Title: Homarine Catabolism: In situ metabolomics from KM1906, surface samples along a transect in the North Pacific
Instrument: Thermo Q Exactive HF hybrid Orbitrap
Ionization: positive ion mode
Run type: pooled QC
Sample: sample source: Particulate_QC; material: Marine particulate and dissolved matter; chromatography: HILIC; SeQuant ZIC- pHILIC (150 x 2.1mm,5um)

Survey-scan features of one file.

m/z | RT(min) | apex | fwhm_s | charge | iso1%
198.185 | 17.98 | 3.3e4 | 12 | - | -
170.570 | 18.01 | 1.1e5 | 29 | - | -
171.066 | 18.01 | 6.8e4 | 25 | - | -
99.045 | 18.01 | 4.6e4 | 38 | - | -
179.074 | 18.02 | 1.1e5 | 34 | - | -
70.066 | 18.04 | 1.0e5 | 47 | - | -
116.107 | 18.04 | 9.8e4 | 320 | - | -
91.055 | 18.04 | 9.4e4 | 195 | - | -
112.062 | 18.05 | 1.8e5 | 15 | - | -
353.936 | 18.05 | 7.1e4 | 52 | - | -
211.097 | 18.05 | 4.2e4 | 18 | - | -
120.056 | 18.05 | 4.1e4 | 20 | - | -
260.151 | 18.05 | 3.9e4 | 50 | - | -
145.028 | 18.05 | 3.9e4 | 27 | - | -
99.056 | 18.05 | 3.9e4 | 54 | - | -
110.060 | 18.05 | 3.7e4 | 15 | - | -
234.186 | 18.05 | 3.2e4 | 10 | - | -
167.107 | 18.05 | 2.9e4 | 6 | - | -
226.053 | 18.07 | 8.8e4 | 116 | - | -
229.199 | 18.07 | 4.5e4 | 14 | - | -
142.996 | 18.07 | 4.1e4 | 30 | - | -
126.066 | 18.07 | 3.9e4 | 29 | - | -
98.978 | 18.07 | 3.3e4 | 60 | - | -
71.030 | 18.07 | 3.1e4 | 9 | - | -
85.051 | 18.08 | 6.2e4 | 13 | - | -
122.687 | 18.08 | 3.2e4 | 26 | - | -
77.039 | 18.10 | 5.6e4 | 8 | - | -
101.028 | 18.10 | 5.3e4 | 14 | - | -
125.096 | 18.10 | 3.8e4 | 12 | - | -
171.138 | 18.10 | 3.4e4 | 19 | - | -
269.035 | 18.11 | 2.1e5 | 209 | - | -
143.003 | 18.11 | 3.9e4 | 48 | - | -
339.265 | 18.14 | 6.5e4 | 87 | - | -
96.056 | 18.14 | 5.0e4 | 14 | - | -
397.972 | 18.14 | 3.0e4 | 7 | - | -
360.181 | 18.14 | 2.9e4 | 20 | - | -
100.113 | 18.16 | 9.2e4 | 221 | - | -
130.098 | 18.16 | 5.8e4 | 30 | - | -
119.069 | 18.19 | 2.3e5 | 211 | - | -
149.060 | 18.19 | 1.0e5 | 354 | - | -
101.028 | 18.19 | 5.9e4 | 14 | - | -
77.039 | 18.19 | 5.5e4 | 9 | - | -
212.938 | 18.19 | 4.0e4 | 7 | - | -
255.098 | 18.19 | 3.9e4 | 67 | - | -
70.041 | 18.19 | 3.0e4 | 7 | - | -
213.099 | 18.20 | 8.4e4 | 64 | - | -
99.532 | 18.20 | 8.1e4 | 50 | - | -
227.241 | 18.20 | 5.4e4 | 27 | - | -
155.107 | 18.20 | 3.2e4 | 22 | - | -
339.345 | 18.22 | 1.7e5 | 239 | - | -
127.073 | 18.22 | 7.4e4 | 10 | - | -
137.057 | 18.22 | 3.2e4 | 12 | - | -
158.093 | 18.23 | 6.1e4 | 21 | - | -
383.400 | 18.23 | 4.9e4 | 75 | - | -
247.960 | 18.23 | 3.7e4 | 5 | - | -
84.056 | 18.23 | 3.3e4 | 18 | - | -
67.042 | 18.23 | 3.2e4 | 24 | - | -
238.115 | 18.25 | 6.7e4 | 24 | - | -
116.071 | 18.25 | 6.5e4 | 30 | - | -
126.035 | 18.25 | 3.7e4 | 74 | - | -
123.117 | 18.25 | 3.4e4 | 16 | - | -
217.006 | 18.25 | 3.4e4 | 17 | - | -
107.086 | 18.25 | 3.3e4 | 59 | - | -
186.185 | 18.25 | 3.3e4 | 33 | - | -
355.934 | 18.26 | 3.3e4 | 21 | - | -
256.264 | 18.28 | 8.7e4 | 214 | - | -
192.954 | 18.28 | 3.8e4 | 122 | - | -
98.097 | 18.29 | 4.1e4 | 92 | - | -
167.104 | 18.29 | 3.3e4 | 22 | - | -
169.086 | 18.29 | 3.1e4 | 12 | - | -
140.067 | 18.31 | 4.4e4 | 62 | - | -
183.078 | 18.31 | 3.5e4 | 21 | - | -
500.949 | 18.31 | 3.0e4 | 20 | - | -
142.123 | 18.31 | 2.9e4 | 31 | - | -
176.116 | 18.32 | 6.0e4 | 31 | - | -
228.019 | 18.32 | 3.2e4 | 30 | - | -
201.001 | 18.32 | 3.1e4 | 9 | - | -
83.018 | 18.34 | 7.9e4 | 26 | - | -
138.105 | 18.34 | 4.1e4 | 27 | - | -
184.124 | 18.36 | 1.5e5 | 28 | - | -
248.123 | 18.36 | 6.4e4 | 28 | - | -
184.130 | 18.36 | 6.2e4 | 23 | - | -
227.238 | 18.36 | 5.4e4 | 24 | - | -
230.065 | 18.36 | 3.0e4 | 14 | - | -
398.969 | 18.36 | 3.0e4 | 11 | - | -
122.097 | 18.37 | 3.2e4 | 59 | - | -
198.185 | 18.39 | 4.0e4 | 20 | - | -
172.153 | 18.39 | 2.9e4 | 37 | - | -
101.028 | 18.40 | 5.8e4 | 27 | - | -
175.990 | 18.40 | 3.4e4 | 4 | - | -
329.965 | 18.40 | 3.3e4 | 11 | - | -
191.164 | 18.40 | 3.1e4 | 10 | - | -
193.002 | 18.40 | 3.0e4 | 16 | - | -
324.077 | 18.42 | 8.4e4 | 40 | - | -
157.134 | 18.42 | 3.9e4 | 82 | - | -
203.007 | 18.42 | 3.5e4 | 13 | - | -
247.961 | 18.42 | 3.0e4 | 11 | - | -
171.138 | 18.43 | 3.7e4 | 21 | - | -
499.952 | 18.43 | 3.4e4 | 20 | - | -
100.040 | 18.43 | 3.3e4 | 33 | - | -
102.029 | 18.45 | 3.0e4 | 7 | - | -
218.003 | 18.46 | 4.2e4 | 33 | - | -
415.982 | 18.46 | 3.4e4 | 15 | - | -
104.107 | 18.46 | 3.2e4 | 8 | - | -
83.039 | 18.48 | 3.5e4 | 32 | - | -
212.165 | 18.48 | 3.3e4 | 22 | - | -
164.136 | 18.48 | 3.0e4 | 6 | - | -
123.081 | 18.48 | 3.0e4 | 13 | - | -
151.097 | 18.49 | 3.7e4 | 13 | - | -
167.107 | 18.49 | 3.5e4 | 17 | - | -
230.140 | 18.49 | 3.3e4 | 8 | - | -
142.048 | 18.51 | 4.2e4 | 26 | - | -
439.995 | 18.51 | 3.3e4 | 25 | - | -
183.033 | 18.54 | 4.1e4 | 21 | - | -
313.144 | 18.55 | 1.1e5 | 155 | - | -
400.896 | 18.55 | 8.5e4 | 14 | - | -
297.049 | 18.55 | 6.9e4 | 48 | - | -
416.979 | 18.55 | 4.0e4 | 36 | - | -
454.961 | 18.55 | 3.8e4 | 15 | - | -
208.967 | 18.55 | 3.0e4 | 5 | - | -
337.899 | 18.57 | 1.0e5 | 15 | - | -
181.123 | 18.58 | 3.1e4 | 29 | - | -
261.006 | 18.58 | 3.1e4 | 9 | - | -
312.041 | 18.58 | 3.0e4 | 31 | - | -
97.065 | 18.61 | 3.5e4 | 6 | - | -
142.123 | 18.61 | 3.4e4 | 60 | - | -
98.985 | 18.63 | 3.0e4 | 9 | - | -
274.274 | 18.64 | 3.7e4 | 31 | - | -
84.064 | 18.64 | 2.9e4 | 27 | - | -
99.988 | 18.66 | 3.5e4 | 4 | - | -
542.941 | 18.67 | 4.1e4 | 32 | - | -
211.109 | 18.67 | 3.2e4 | 25 | - | -
195.088 | 18.69 | 3.9e4 | 9 | - | -
173.081 | 18.69 | 3.5e4 | 10 | - | -
67.042 | 18.69 | 3.3e4 | 24 | - | -
115.051 | 18.69 | 3.1e4 | 23 | - | -
544.940 | 18.69 | 3.0e4 | 8 | - | -
415.982 | 18.70 | 3.9e4 | 20 | - | -
188.923 | 18.70 | 3.2e4 | 44 | - | -
290.269 | 18.72 | 3.4e4 | 27 | - | -
101.028 | 18.73 | 5.0e4 | 11 | - | -
227.239 | 18.75 | 4.5e4 | 5 | - | -
244.024 | 18.75 | 4.0e4 | 35 | - | -
112.062 | 18.78 | 1.7e5 | 17 | - | -
159.022 | 18.78 | 4.9e4 | 5 | - | -
199.053 | 18.78 | 4.3e4 | 61 | - | -
142.048 | 18.78 | 4.2e4 | 8 | - | -
142.996 | 18.78 | 4.0e4 | 45 | - | -
137.057 | 18.78 | 3.7e4 | 5 | - | -
271.275 | 18.81 | 5.1e4 | 84 | - | -
96.053 | 18.81 | 4.0e4 | 16 | - | -
91.030 | 18.81 | 3.6e4 | 56 | - | -
183.034 | 18.81 | 3.3e4 | 53 | - | -
355.934 | 18.81 | 3.2e4 | 34 | - | -
267.977 | 18.81 | 3.1e4 | 63 | - | -
85.051 | 18.82 | 5.0e4 | 15 | - | -
173.081 | 18.82 | 4.1e4 | 6 | - | -
101.071 | 18.82 | 3.7e4 | 54 | - | -
105.074 | 18.82 | 3.1e4 | 20 | - | -
178.023 | 18.82 | 3.1e4 | 9 | - | -
155.107 | 18.84 | 3.2e4 | 7 | - | -
144.138 | 18.85 | 3.2e4 | 21 | - | -
106.038 | 18.85 | 3.0e4 | 27 | - | -
308.991 | 18.87 | 5.0e4 | 25 | - | -
102.536 | 18.87 | 3.1e4 | 13 | - | -
104.107 | 18.87 | 3.0e4 | 18 | - | -
185.026 | 18.88 | 5.2e4 | 93 | - | -
260.151 | 18.88 | 3.1e4 | 18 | - | -
329.964 | 18.90 | 3.4e4 | 15 | - | -
227.243 | 18.91 | 5.4e4 | 25 | - | -
251.985 | 18.91 | 5.3e4 | 174 | - | -
142.048 | 18.91 | 5.1e4 | 29 | - | -
183.078 | 18.91 | 4.1e4 | 10 | - | -
172.153 | 18.91 | 3.1e4 | 16 | - | -
122.687 | 18.91 | 3.0e4 | 24 | - | -
499.952 | 18.93 | 3.8e4 | 52 | - | -
121.029 | 18.93 | 3.4e4 | 9 | - | -
77.039 | 18.94 | 6.1e4 | 24 | - | -
167.107 | 18.94 | 3.3e4 | 24 | - | -
101.028 | 18.97 | 5.8e4 | 14 | - | -
143.040 | 18.99 | 4.2e4 | 103 | - | -
126.066 | 18.99 | 3.6e4 | 17 | - | -
247.961 | 18.99 | 3.4e4 | 18 | - | -
214.971 | 18.99 | 3.1e4 | 32 | - | -
370.991 | 19.00 | 3.9e4 | 88 | - | -
229.199 | 19.00 | 3.3e4 | 21 | - | -
181.122 | 19.04 | 3.5e4 | 28 | - | -
169.122 | 19.07 | 3.3e4 | 16 | - | -
218.003 | 19.07 | 3.0e4 | 10 | - | -
124.004 | 19.08 | 7.9e4 | 87 | - | -
77.039 | 19.10 | 6.8e4 | 28 | - | -
254.999 | 19.10 | 3.0e4 | 27 | - | -
343.154 | 19.11 | 3.7e4 | 49 | - | -
243.017 | 19.11 | 3.3e4 | 23 | - | -
241.999 | 19.11 | 3.0e4 | 22 | - | -
225.984 | 19.11 | 2.9e4 | 5 | - | -
151.097 | 19.13 | 3.3e4 | 31 | - | -
197.995 | 19.13 | 3.2e4 | 24 | - | -
350.017 | 19.13 | 3.0e4 | 5 | - | -
219.990 | 19.14 | 3.2e4 | 14 | - | -
